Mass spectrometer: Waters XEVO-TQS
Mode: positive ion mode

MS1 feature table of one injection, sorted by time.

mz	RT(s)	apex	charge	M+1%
113.109	41	2.0e6	-	-
155.096	42	2.7e6	-	-
148.888	42	2.6e6	-	-
80.850	42	2.4e6	-	-
121.878	42	2.1e6	-	-
279.714	44	2.3e6	-	-
94.676	44	2.2e6	-	-
160.729	44	2.1e6	-	-
125.270	45	2.4e6	-	-
149.144	45	2.2e6	-	-
140.247	47	4.5e6	-	-
160.793	47	2.1e6	-	-
68.882	48	1.9e6	-	-
94.612	49	2.2e6	-	-
109.269	49	2.0e6	-	-
178.906	50	2.5e6	-	-
160.857	50	1.9e6	-	-
178.650	51	2.3e6	-	-
69.138	52	2.0e6	-	-
96.148	54	2.5e6	-	-
125.654	54	2.0e6	-	-
113.045	56	2.2e6	-	-
58.449	56	1.9e6	-	-
279.522	57	3.1e6	-	-
81.811	57	2.0e6	-	-
70.226	58	2.9e6	-	-
219.166	58	2.2e6	-	-
96.276	58	2.0e6	-	-
160.729	58	2.0e6	-	-
124.630	59	2.2e6	-	-
139.351	60	2.5e6	-	-
179.226	60	2.4e6	-	-
97.300	60	2.0e6	-	-
96.660	62	2.4e6	-	-
95.764	65	2.3e6	-	-
109.653	65	2.1e6	-	-
95.060	66	3.0e6	-	-
157.849	66	2.0e6	-	-
69.202	67	2.6e6	-	-
56.273	67	2.0e6	-	-
117.397	68	2.3e6	-	-
99.284	71	2.6e6	-	-
83.603	71	2.0e6	-	-
152.792	72	3.3e6	-	-
97.940	73	4.2e6	-	-
279.906	74	2.1e6	-	-
279.650	75	2.4e6	-	-
83.283	75	2.2e6	-	-
178.714	75	2.1e6	-	-
279.522	75	2.0e6	-	-
108.693	75	2.0e6	-	-
57.169	76	2.4e6	-	-
137.367	77	3.7e6	-	-
148.952	77	2.3e6	-	-
176.794	77	2.2e6	-	-
157.913	77	1.9e6	-	-
68.818	78	2.5e6	-	-
81.106	78	2.2e6	-	-
72.082	79	2.7e6	-	-
155.160	81	2.3e6	-	-
148.696	81	2.1e6	-	-
280.098	81	2.0e6	-	-
95.700	82	2.3e6	-	-
279.650	83	1.9e6	-	-
218.974	84	2.3e6	-	-
279.778	84	2.0e6	-	-
80.786	86	2.1e6	-	-
56.016	87	2.9e6	-	-
109.973	87	2.2e6	-	-
279.970	88	2.0e6	-	-
123.926	89	1.9e6	-	-
180.698	90	4.0e6	-	-
109.717	90	2.4e6	-	-
124.630	90	2.1e6	-	-
56.273	90	1.9e6	-	-
84.947	90	1.9e6	-	-
181.275	91	3.6e6	-	-
218.782	92	2.0e6	-	-
95.956	93	2.2e6	-	-
97.556	93	1.9e6	-	-
123.798	94	2.5e6	-	-
109.845	94	2.2e6	-	-
109.333	94	2.0e6	-	-
148.632	95	2.0e6	-	-
82.131	96	2.4e6	-	-
139.351	96	2.1e6	-	-
112.853	96	2.0e6	-	-
113.109	96	2.0e6	-	-
179.226	96	1.9e6	-	-
110.485	97	2.3e6	-	-
149.080	97	2.0e6	-	-
68.561	98	2.0e6	-	-
70.098	99	2.8e6	-	-
81.042	99	2.6e6	-	-
154.840	99	2.2e6	-	-
132.887	99	2.0e6	-	-
124.118	100	2.8e6	-	-
160.729	100	1.9e6	-	-
218.910	102	2.3e6	-	-
110.229	102	2.3e6	-	-
